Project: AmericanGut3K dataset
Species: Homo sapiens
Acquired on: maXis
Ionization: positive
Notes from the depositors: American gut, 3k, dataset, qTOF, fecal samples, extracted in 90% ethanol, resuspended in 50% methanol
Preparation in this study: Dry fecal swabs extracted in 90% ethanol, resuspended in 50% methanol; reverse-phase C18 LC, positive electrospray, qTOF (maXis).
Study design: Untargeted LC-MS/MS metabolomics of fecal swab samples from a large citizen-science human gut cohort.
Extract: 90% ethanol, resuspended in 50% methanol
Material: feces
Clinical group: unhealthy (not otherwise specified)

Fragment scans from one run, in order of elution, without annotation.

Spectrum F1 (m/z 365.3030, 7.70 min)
Product m/z, Relative
133.105, 4
324.123, 3
340.149, 4
346.026, 4
349.262, 4
363.249, 3
363.287, 10
365.302, 100

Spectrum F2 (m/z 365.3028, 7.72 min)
Product m/z, Relative
152.010, 10
237.157, 7
239.252, 7
267.075, 6
296.892, 7
322.256, 5
327.276, 7
349.335, 7
363.249, 6
365.304, 100

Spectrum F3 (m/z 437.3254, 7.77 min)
Product m/z, Relative
98.985, 87
117.000, 8
170.110, 7
177.118, 9
185.020, 7
267.268, 7
268.166, 7
281.281, 7
346.357, 8
437.319, 100

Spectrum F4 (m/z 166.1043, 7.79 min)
Product m/z, Relative
85.035, 6
124.087, 100
125.089, 11
126.052, 6
149.077, 5

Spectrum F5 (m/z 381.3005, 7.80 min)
Product m/z, Relative
83.084, 15
85.102, 10
98.981, 11
135.117, 11
169.160, 10
275.168, 13
321.208, 11
338.338, 14
365.210, 11
381.296, 100

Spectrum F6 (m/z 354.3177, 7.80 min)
Product m/z, Relative
75.025, 20
97.047, 11
99.063, 12
117.072, 25
295.270, 18
313.294, 36
314.296, 14
331.302, 100
349.307, 16
354.315, 33

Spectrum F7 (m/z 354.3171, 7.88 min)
Product m/z, Relative
78.015, 12
81.073, 12
86.104, 10
89.045, 11
117.077, 12
313.293, 35
331.304, 100
332.307, 23
333.302, 13
354.321, 41

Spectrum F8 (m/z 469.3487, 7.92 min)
Product m/z, Relative
89.062, 9
95.083, 9
117.096, 7
123.105, 7
283.278, 9
326.303, 7
378.359, 7
407.308, 7
467.320, 19
469.355, 100

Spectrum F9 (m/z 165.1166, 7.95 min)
Product m/z, Relative
124.087, 100
125.070, 8
136.070, 9
148.090, 18

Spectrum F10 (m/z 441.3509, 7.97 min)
Product m/z, Relative
77.001, 4
105.076, 7
123.084, 5
151.149, 4
155.079, 5
229.211, 5
324.807, 6
363.169, 10
370.453, 5
441.357, 100

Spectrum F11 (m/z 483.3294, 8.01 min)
Product m/z, Relative
109.002, 3
184.071, 3
268.884, 3
311.287, 3
331.172, 3
440.331, 3
480.326, 3
481.243, 6
481.325, 7
483.329, 100

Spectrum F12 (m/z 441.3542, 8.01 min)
Product m/z, Relative
85.030, 5
89.057, 3
121.990, 6
155.009, 4
184.077, 3
271.189, 3
294.237, 3
349.253, 3
399.241, 3
441.355, 100

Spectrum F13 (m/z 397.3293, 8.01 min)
Product m/z, Relative
81.070, 6
133.097, 7
145.102, 7
151.105, 6
177.047, 7
217.855, 7
271.142, 7
359.109, 6
395.335, 8
397.328, 100

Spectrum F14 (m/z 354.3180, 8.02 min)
Product m/z, Relative
77.008, 12
85.106, 11
95.018, 14
100.077, 10
105.036, 11
131.089, 39
147.084, 17
331.304, 100
332.306, 17
333.304, 14

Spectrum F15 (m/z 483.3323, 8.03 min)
Product m/z, Relative
117.088, 7
119.040, 9
240.196, 6
242.196, 8
308.238, 11
309.224, 6
464.311, 7
464.411, 7
481.356, 12
483.328, 100

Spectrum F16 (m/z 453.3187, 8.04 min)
Product m/z, Relative
98.984, 13
113.134, 8
125.024, 8
137.094, 9
190.122, 9
377.388, 5
407.304, 6
409.179, 6
413.066, 10
453.318, 100

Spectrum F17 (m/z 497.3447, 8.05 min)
Product m/z, Relative
86.097, 1
99.044, 1
125.131, 1
311.303, 1
347.154, 1
368.384, 1
440.350, 1
487.770, 1
495.331, 1
497.346, 100

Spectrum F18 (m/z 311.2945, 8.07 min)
Product m/z, Relative
142.120, 5
266.284, 4
309.119, 6
309.314, 7
311.291, 100

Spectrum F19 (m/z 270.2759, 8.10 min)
Product m/z, Relative
124.090, 9
125.071, 7
148.089, 7
155.105, 8
160.087, 6
213.117, 5
215.184, 7
230.148, 18
249.264, 8
270.279, 100

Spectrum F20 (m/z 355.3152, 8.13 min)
Product m/z, Relative
79.021, 12
93.040, 11
97.049, 9
99.063, 15
113.025, 9
161.091, 10
191.145, 10
313.284, 22
331.301, 100
332.310, 17

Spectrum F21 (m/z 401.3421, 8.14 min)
Product m/z, Relative
81.070, 9
129.104, 6
143.076, 7
174.124, 9
191.133, 6
208.210, 6
275.119, 6
399.272, 28
399.310, 9
401.340, 100

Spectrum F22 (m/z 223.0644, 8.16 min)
Product m/z, Relative
123.115, 27
149.130, 23
156.985, 24
175.983, 23
182.965, 35
200.974, 35
207.034, 58
209.010, 36
214.983, 31
223.067, 100

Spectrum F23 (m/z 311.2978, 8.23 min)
Product m/z, Relative
81.069, 6
85.062, 7
131.084, 8
139.092, 10
209.125, 6
269.121, 8
271.280, 6
289.888, 7
309.126, 10
311.294, 100

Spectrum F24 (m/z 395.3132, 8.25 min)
Product m/z, Relative
163.148, 7
170.151, 9
171.121, 8
229.990, 7
240.182, 8
271.157, 8
375.201, 9
393.208, 38
393.306, 7
395.311, 100

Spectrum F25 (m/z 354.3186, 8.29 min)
Product m/z, Relative
75.027, 8
77.005, 21
113.079, 9
117.074, 9
295.276, 9
313.293, 21
331.300, 100
332.304, 38
339.998, 7
354.320, 62

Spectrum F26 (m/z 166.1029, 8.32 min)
Product m/z, Relative
83.058, 5
84.059, 6
124.087, 100
125.068, 6
125.092, 18
132.079, 6
140.093, 10
148.089, 10
150.058, 6

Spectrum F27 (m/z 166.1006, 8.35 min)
Product m/z, Relative
83.061, 7
84.046, 10
124.088, 81
125.068, 13
148.051, 6
148.086, 18
149.080, 5
150.055, 6
166.099, 100

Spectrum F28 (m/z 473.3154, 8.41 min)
Product m/z, Relative
98.983, 30
162.910, 11
249.060, 18
250.070, 18
305.129, 75
361.193, 100
363.208, 18
417.255, 46
471.327, 25
473.314, 73

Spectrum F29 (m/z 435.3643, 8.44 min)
Product m/z, Relative
98.984, 100
116.996, 12
213.999, 5
235.193, 5
267.167, 11
393.323, 6
433.301, 14

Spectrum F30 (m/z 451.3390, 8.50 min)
Product m/z, Relative
98.984, 12
112.086, 6
138.139, 6
184.180, 6
184.963, 7
257.164, 6
271.215, 9
299.784, 6
449.312, 12
451.338, 100

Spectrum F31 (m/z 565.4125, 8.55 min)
Product m/z, Relative
208.130, 6
233.175, 9
244.169, 6
282.276, 6
310.310, 17
311.298, 7
312.300, 8
396.265, 7
511.385, 7
565.408, 100

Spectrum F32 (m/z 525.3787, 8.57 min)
Product m/z, Relative
153.053, 9
185.028, 13
236.943, 9
286.725, 10
331.208, 9
522.392, 14
522.595, 53
523.363, 13
523.603, 29
525.373, 100

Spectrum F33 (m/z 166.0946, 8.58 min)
Product m/z, Relative
84.022, 4
84.044, 11
121.079, 4
123.088, 8
124.008, 6
124.087, 93
125.064, 4
125.085, 6
149.088, 4
166.098, 100

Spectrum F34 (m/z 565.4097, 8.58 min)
Product m/z, Relative
185.088, 8
201.067, 8
224.166, 9
282.277, 24
308.329, 9
310.313, 20
311.299, 10
311.333, 11
562.350, 14
565.404, 100

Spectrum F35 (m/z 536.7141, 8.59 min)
Product m/z, Relative
102.073, 10
117.093, 20
133.085, 15
175.133, 33
186.119, 14
221.162, 12
225.044, 12
244.158, 9
282.282, 100
533.321, 11

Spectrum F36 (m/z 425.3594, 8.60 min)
Product m/z, Relative
85.028, 6
87.045, 5
139.085, 5
150.098, 4
209.129, 5
285.816, 7
316.108, 6
365.171, 5
423.114, 4
425.358, 100

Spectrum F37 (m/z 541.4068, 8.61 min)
Product m/z, Relative
81.033, 11
82.952, 10
87.046, 12
117.090, 9
279.193, 10
283.285, 20
498.289, 8
538.870, 13
539.380, 9
541.411, 100

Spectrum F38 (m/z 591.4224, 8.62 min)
Product m/z, Relative
86.059, 14
89.061, 10
117.092, 20
175.134, 16
309.325, 12
310.315, 38
311.311, 14
327.337, 10
589.409, 46
591.422, 100

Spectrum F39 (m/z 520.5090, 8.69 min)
Product m/z, Relative
110.105, 21
147.005, 20
224.062, 21
264.273, 100
265.275, 36
298.353, 23
474.348, 21
505.117, 35
517.328, 25
517.378, 26

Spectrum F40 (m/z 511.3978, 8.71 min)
Product m/z, Relative
101.065, 3
178.886, 3
184.075, 2
295.039, 3
310.308, 2
345.183, 2
507.086, 2
508.600, 3
509.257, 3
511.396, 100

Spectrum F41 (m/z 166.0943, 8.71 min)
Product m/z, Relative
83.064, 5
84.043, 10
124.086, 82
125.081, 5
148.087, 15
149.083, 3
150.073, 4
166.096, 100

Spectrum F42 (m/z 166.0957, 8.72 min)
Product m/z, Relative
80.048, 4
83.061, 4
123.933, 3
124.087, 85
125.082, 5
129.138, 5
166.097, 100

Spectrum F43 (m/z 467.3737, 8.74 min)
Product m/z, Relative
89.059, 69
135.124, 69
275.104, 92
314.208, 64
351.188, 89
376.152, 75
403.347, 78
424.726, 64
465.176, 72
465.230, 100

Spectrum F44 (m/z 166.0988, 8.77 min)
Product m/z, Relative
84.042, 4
124.087, 100
125.073, 12
166.097, 91

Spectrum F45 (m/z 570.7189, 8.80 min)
Product m/z, Relative
87.044, 12
117.090, 17
211.055, 11
215.138, 11
319.965, 15
477.161, 12
478.244, 13
567.394, 17
567.918, 19
570.720, 100

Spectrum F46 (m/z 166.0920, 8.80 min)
Product m/z, Relative
84.045, 8
85.041, 6
124.088, 100
125.070, 7

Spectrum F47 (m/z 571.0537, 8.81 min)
Product m/z, Relative
114.096, 8
117.089, 11
158.089, 8
175.130, 20
237.163, 8
283.293, 10
382.207, 8
429.299, 8
568.572, 10
571.053, 100

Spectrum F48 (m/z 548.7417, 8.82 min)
Product m/z, Relative
99.080, 20
117.091, 91
137.108, 34
146.110, 38
166.129, 16
175.135, 100
204.156, 18
233.174, 32
291.216, 28
545.888, 22

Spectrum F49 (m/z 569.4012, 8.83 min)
Product m/z, Relative
82.033, 50
119.083, 49
218.073, 56
248.160, 59
282.277, 100
291.208, 51
310.311, 89
565.235, 54
566.403, 66
566.469, 76

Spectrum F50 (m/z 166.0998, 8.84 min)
Product m/z, Relative
83.061, 5
124.087, 100
125.077, 5
166.097, 91

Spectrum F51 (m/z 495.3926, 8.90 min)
Product m/z, Relative
98.984, 100
116.996, 8
155.013, 4
267.173, 12
284.818, 5
435.357, 19
436.356, 4
457.340, 7
493.544, 5

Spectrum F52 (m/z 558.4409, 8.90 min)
Product m/z, Relative
81.031, 12
84.041, 7
115.074, 7
117.089, 10
124.087, 100
126.064, 6
175.135, 6
233.173, 7
291.210, 6
344.748, 5

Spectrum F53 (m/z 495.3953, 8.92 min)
Product m/z, Relative
98.985, 100
116.998, 4
267.175, 13
435.362, 18
436.360, 8
457.353, 7
475.402, 5

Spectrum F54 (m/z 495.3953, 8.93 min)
Product m/z, Relative
98.984, 100
116.994, 5
267.170, 14
268.180, 5
435.359, 20
436.362, 4
457.342, 7

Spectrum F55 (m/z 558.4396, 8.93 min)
Product m/z, Relative
98.984, 14
117.093, 7
124.088, 100
125.082, 11
126.063, 8
156.090, 4
175.130, 5
185.110, 4
236.241, 5

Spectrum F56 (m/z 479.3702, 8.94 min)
Product m/z, Relative
98.984, 100
116.995, 16
267.169, 13
421.229, 5
435.360, 6
436.363, 9
479.376, 63

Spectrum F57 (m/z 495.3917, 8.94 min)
Product m/z, Relative
98.985, 100
267.174, 20
268.181, 4
435.359, 18
457.342, 9

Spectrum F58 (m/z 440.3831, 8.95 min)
Product m/z, Relative
83.087, 19
98.985, 96
100.991, 35
110.104, 18
175.135, 12
183.173, 24
184.183, 12
436.386, 12
438.387, 14
440.382, 100

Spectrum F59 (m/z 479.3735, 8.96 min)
Product m/z, Relative
98.984, 100
116.994, 12
267.172, 15
268.175, 8
435.359, 9
436.363, 6
479.373, 58

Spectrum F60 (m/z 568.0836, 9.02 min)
Product m/z, Relative
99.080, 15
117.090, 64
175.133, 61
281.294, 17
282.278, 100
299.303, 30
310.309, 59
345.983, 15
565.564, 50
566.569, 44

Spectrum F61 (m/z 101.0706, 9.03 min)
Product m/z, Relative
100.075, 26
101.071, 100
101.181, 4

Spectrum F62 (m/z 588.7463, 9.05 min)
Product m/z, Relative
175.135, 34
186.124, 35
253.207, 33
310.319, 47
419.235, 39
455.978, 29
475.987, 37
558.008, 83
559.030, 40
586.042, 100

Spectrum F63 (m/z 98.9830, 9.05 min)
Product m/z, Relative
83.088, 6
98.984, 100

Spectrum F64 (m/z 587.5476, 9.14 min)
Product m/z, Relative
98.988, 5
117.091, 18
150.100, 6
153.101, 5
175.129, 12
228.829, 6
233.173, 6
558.033, 12
584.444, 5
587.550, 100

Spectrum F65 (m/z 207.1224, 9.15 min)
Product m/z, Relative
83.061, 9
124.087, 10
136.100, 7
147.074, 6
148.088, 9
150.064, 20
165.113, 66
166.097, 15
166.127, 14
207.122, 100

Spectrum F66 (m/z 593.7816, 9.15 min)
Product m/z, Relative
99.081, 22
117.092, 100
146.114, 25
175.133, 65
186.123, 56
215.152, 38
233.174, 38
291.222, 22
310.313, 42
590.395, 36

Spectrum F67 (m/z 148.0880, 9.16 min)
Product m/z, Relative
87.018, 6
121.078, 6
123.964, 19
133.959, 15
148.087, 100

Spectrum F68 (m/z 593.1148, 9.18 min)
Product m/z, Relative
81.031, 18
99.080, 23
117.092, 100
175.133, 62
186.125, 20
215.146, 45
233.173, 28
310.313, 56
311.316, 26
590.403, 31

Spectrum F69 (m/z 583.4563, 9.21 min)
Product m/z, Relative
98.987, 15
117.092, 23
282.280, 10
435.347, 8
558.010, 11
580.253, 9
581.286, 11
581.418, 17
581.579, 9
583.455, 100

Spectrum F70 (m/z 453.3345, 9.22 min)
Product m/z, Relative
87.038, 6
98.987, 29
123.105, 7
161.099, 6
187.037, 100
188.040, 22
205.048, 9
267.168, 8
435.347, 8
453.332, 98

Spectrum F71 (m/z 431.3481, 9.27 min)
Product m/z, Relative
98.985, 100
151.078, 5
165.085, 5
167.068, 14
168.078, 6
175.079, 4
429.265, 5

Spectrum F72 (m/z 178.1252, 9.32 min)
Product m/z, Relative
97.076, 5
119.051, 10
123.058, 4
161.111, 4
162.101, 7
173.056, 3
178.125, 100

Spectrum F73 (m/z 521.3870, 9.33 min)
Product m/z, Relative
98.983, 41
211.046, 24
225.040, 21
253.179, 21
270.311, 23
329.174, 20
351.181, 21
479.326, 64
517.371, 21
521.384, 100

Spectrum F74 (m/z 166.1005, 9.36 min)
Product m/z, Relative
83.059, 4
124.087, 78
125.088, 6
166.097, 100

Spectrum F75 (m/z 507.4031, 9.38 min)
Product m/z, Relative
101.072, 7
224.241, 6
236.239, 14
264.266, 25
282.280, 11
389.197, 11
416.373, 6
492.477, 37
505.326, 16
507.405, 100

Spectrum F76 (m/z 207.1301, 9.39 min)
Product m/z, Relative
83.059, 15
84.044, 16
107.068, 14
124.088, 31
125.089, 14
148.085, 42
149.082, 16
150.067, 49
165.114, 100
166.100, 24

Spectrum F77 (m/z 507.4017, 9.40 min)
Product m/z, Relative
236.234, 6
236.286, 6
237.234, 6
254.244, 7
351.225, 5
492.480, 14
504.264, 6
504.297, 6
505.347, 12
507.400, 100

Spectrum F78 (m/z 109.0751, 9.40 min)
Product m/z, Relative
80.050, 5
87.007, 6
109.077, 100

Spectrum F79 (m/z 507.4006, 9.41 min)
Product m/z, Relative
98.984, 8
213.117, 5
227.070, 4
252.265, 5
337.214, 4
432.285, 5
492.485, 5
504.296, 5
505.324, 13
507.403, 100

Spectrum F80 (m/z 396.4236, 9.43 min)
Product m/z, Relative
89.058, 6
144.027, 7
147.111, 16
184.883, 7
217.135, 6
272.127, 6
296.304, 6
357.099, 9
369.109, 7
396.418, 100

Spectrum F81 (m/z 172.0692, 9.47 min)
Product m/z, Relative
101.059, 7
130.061, 100
131.058, 4
133.079, 5
172.069, 45

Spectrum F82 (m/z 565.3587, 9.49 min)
Product m/z, Relative
80.948, 11
273.215, 9
281.276, 11
282.279, 81
283.278, 10
299.309, 15
309.324, 19
310.311, 100
327.327, 13
563.376, 11

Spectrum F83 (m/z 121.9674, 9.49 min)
Product m/z, Relative
81.041, 100

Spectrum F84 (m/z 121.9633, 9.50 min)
Product m/z, Relative
80.049, 32
81.043, 28
106.029, 36
121.965, 100

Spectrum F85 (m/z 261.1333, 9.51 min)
Product m/z, Relative
190.122, 3
198.185, 4
234.129, 4
259.115, 4
261.130, 100

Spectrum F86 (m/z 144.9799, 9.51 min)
Product m/z, Relative
85.041, 6
102.075, 6
103.047, 5
104.045, 28
121.944, 6
121.965, 100
123.968, 6
131.963, 40
144.979, 27

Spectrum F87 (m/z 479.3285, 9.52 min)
Product m/z, Relative
98.985, 40
311.139, 6
312.048, 5
381.141, 5
390.030, 4
419.246, 5
435.364, 8
436.373, 5
477.285, 8
479.325, 100

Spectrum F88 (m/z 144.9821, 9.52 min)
Product m/z, Relative
85.039, 9
99.053, 7
104.045, 18
121.965, 100
131.962, 32
144.982, 55

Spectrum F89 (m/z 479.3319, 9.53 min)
Product m/z, Relative
98.985, 100
124.937, 63
251.126, 21
267.172, 41
311.142, 48
435.362, 27
436.369, 38
465.397, 20
477.324, 38
477.362, 24

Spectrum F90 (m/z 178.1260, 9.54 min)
Product m/z, Relative
91.055, 6
119.050, 17
136.096, 7
137.095, 5
161.110, 5
178.122, 100

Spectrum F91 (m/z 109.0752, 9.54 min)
Product m/z, Relative
98.949, 6
109.077, 100

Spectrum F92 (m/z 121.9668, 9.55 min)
Product m/z, Relative
103.093, 100

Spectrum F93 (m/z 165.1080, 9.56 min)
Product m/z, Relative
83.062, 6
123.088, 5
124.087, 100
149.075, 7

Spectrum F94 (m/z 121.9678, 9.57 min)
Product m/z, Relative
80.052, 27
91.041, 46
121.967, 100

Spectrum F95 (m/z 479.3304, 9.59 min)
Product m/z, Relative
98.984, 100
124.938, 22
168.058, 22
244.115, 16
311.137, 39
376.762, 18
419.239, 17
435.338, 18
436.366, 21
477.691, 19

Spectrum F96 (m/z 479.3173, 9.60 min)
Product m/z, Relative
98.985, 34
100.991, 4
116.995, 10
176.061, 4
267.175, 11
311.139, 8
435.373, 5
464.475, 4
477.309, 6
479.323, 100

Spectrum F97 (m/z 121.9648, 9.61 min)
Product m/z, Relative
83.059, 36
95.061, 45
121.964, 100

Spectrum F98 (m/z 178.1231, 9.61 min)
Product m/z, Relative
91.052, 7
95.023, 7
119.050, 24
134.099, 7
135.106, 5
136.088, 5
150.104, 6
153.934, 5
175.092, 6
178.120, 100

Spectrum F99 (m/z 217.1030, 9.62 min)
Product m/z, Relative
87.975, 6
132.067, 7
136.092, 8
149.016, 8
150.077, 8
177.101, 7
177.129, 11
200.119, 5
215.133, 8
217.104, 100

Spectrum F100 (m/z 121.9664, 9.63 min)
Product m/z, Relative
82.062, 84
83.061, 23
121.966, 100

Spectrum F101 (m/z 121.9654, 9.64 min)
Product m/z, Relative
83.061, 11
107.062, 11
121.965, 100

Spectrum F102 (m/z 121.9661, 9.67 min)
Product m/z, Relative
82.064, 29
120.078, 10
121.967, 100

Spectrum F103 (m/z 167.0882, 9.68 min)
Product m/z, Relative
85.040, 4
124.087, 100
125.085, 18

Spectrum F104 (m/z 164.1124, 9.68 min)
Product m/z, Relative
83.062, 35
84.042, 10
110.069, 10
122.058, 10
123.085, 26
124.088, 100
137.111, 11
147.099, 25
148.085, 34
149.082, 8

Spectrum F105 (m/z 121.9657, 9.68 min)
Product m/z, Relative
105.073, 23
121.967, 100

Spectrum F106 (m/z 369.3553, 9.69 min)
Product m/z, Relative
95.086, 9
125.131, 8
130.073, 10
135.116, 8
147.116, 13
161.132, 11
175.151, 11
211.052, 9
287.269, 11
369.352, 100

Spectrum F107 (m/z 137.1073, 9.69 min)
Product m/z, Relative
109.073, 5
119.057, 5
137.109, 100

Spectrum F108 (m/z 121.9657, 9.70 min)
Product m/z, Relative
83.061, 88
121.968, 100

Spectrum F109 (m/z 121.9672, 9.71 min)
Product m/z, Relative
83.060, 15
103.955, 13
121.965, 100

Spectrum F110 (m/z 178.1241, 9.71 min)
Product m/z, Relative
91.051, 5
110.070, 7
110.089, 6
119.051, 15
132.072, 9
133.076, 10
137.081, 6
139.073, 4
149.083, 4
178.124, 100

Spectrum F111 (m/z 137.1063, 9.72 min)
Product m/z, Relative
95.059, 9
96.071, 7
97.078, 8
109.075, 8
119.061, 11
137.105, 100

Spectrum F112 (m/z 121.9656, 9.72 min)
Product m/z, Relative
121.074, 50
121.966, 100
122.024, 23
122.045, 23
122.070, 52
122.095, 93

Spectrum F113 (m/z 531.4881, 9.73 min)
Product m/z, Relative
109.079, 10
147.069, 13
178.998, 8
226.950, 11
355.207, 11
367.144, 9
391.192, 9
416.917, 9
529.368, 63
531.489, 100

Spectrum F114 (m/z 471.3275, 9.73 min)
Product m/z, Relative
95.083, 8
183.082, 12
205.091, 9
312.117, 8
323.124, 7
384.141, 8
386.937, 9
469.317, 8
469.399, 10
471.330, 100

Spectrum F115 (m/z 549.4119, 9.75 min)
Product m/z, Relative
116.071, 10
127.111, 16
329.260, 8
479.317, 41
480.327, 9
491.002, 8
546.362, 11
547.326, 10
547.377, 23
549.415, 100

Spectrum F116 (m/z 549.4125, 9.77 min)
Product m/z, Relative
227.138, 3
286.118, 3
383.316, 5
479.337, 14
480.312, 6
515.503, 3
547.278, 6
547.321, 9
547.378, 5
549.414, 100

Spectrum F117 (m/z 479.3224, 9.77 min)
Product m/z, Relative
98.990, 9
126.938, 3
165.056, 6
177.089, 4
267.173, 3
311.132, 14
405.275, 4
431.348, 3
440.965, 4
479.324, 100

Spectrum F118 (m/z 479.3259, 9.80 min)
Product m/z, Relative
98.987, 8
124.940, 10
195.100, 4
249.056, 5
311.128, 4
343.230, 5
435.369, 5
477.310, 4
477.678, 4
479.326, 100
